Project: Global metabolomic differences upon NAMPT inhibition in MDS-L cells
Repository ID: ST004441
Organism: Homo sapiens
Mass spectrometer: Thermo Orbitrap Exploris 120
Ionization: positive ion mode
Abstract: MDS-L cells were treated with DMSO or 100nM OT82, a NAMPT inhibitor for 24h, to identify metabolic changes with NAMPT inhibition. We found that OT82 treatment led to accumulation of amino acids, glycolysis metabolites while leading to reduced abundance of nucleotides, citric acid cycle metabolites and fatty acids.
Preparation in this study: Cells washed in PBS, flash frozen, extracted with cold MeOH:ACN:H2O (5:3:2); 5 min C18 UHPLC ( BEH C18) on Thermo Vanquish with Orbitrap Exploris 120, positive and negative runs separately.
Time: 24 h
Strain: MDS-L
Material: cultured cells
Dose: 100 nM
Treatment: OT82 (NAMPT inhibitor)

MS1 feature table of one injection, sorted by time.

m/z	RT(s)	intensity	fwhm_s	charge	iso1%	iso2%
157.086	7	3.1e4	9	-	-	-
149.023	7	2.9e4	11	-	-	-
173.081	7	2.7e4	4	-	-	-
129.903	7	2.6e4	5	-	-	-
91.505	8	2.6e5	2	-	-	-
165.983	8	1.3e5	13	-	-	-
113.029	8	4.5e4	2	-	-	-
187.096	8	3.0e4	30	-	-	-
67.996	8	2.7e4	2	-	-	-
115.964	9	3.1e5	29	-	-	-
181.996	9	5.4e4	4	-	-	-
120.027	9	5.8e4	2	-	-	-
143.959	9	1.3e5	29	-	-	-
154.086	9	2.6e4	24	-	-	-
289.966	10	4.2e4	9	-	-	-
270.887	10	3.0e4	12	-	-	-
187.959	10	2.8e4	3	-	-	-
177.477	10	2.5e4	3	-	-	-
78.999	10	1.1e5	22	-	-	-
113.035	10	2.7e4	9	-	-	-
120.027	10	5.9e4	4	-	-	-
97.010	10	3.0e4	11	-	-	-
112.520	11	6.3e4	3	-	-	-
228.232	11	2.5e4	5	-	-	-
120.027	11	5.0e4	1	-	-	-
96.961	11	3.8e4	2	-	-	-
110.009	12	2.9e4	19	-	-	-
68.993	12	2.1e5	2	-	-	-
91.028	12	1.4e5	9	-	-	-
95.086	13	2.8e4	5	-	-	-
112.520	13	8.0e4	5	-	-	-
187.957	13	2.7e4	25	-	-	-
143.070	13	2.9e4	30	-	-	-
257.968	13	2.5e4	3	-	-	-
131.082	14	2.6e4	24	-	-	-
97.534	15	3.1e4	26	-	-	-
252.886	15	3.1e4	6	-	-	-
101.012	15	1.0e5	11	-	-	-
107.020	15	6.6e4	22	-	-	-
120.027	16	5.2e4	4	-	-	-
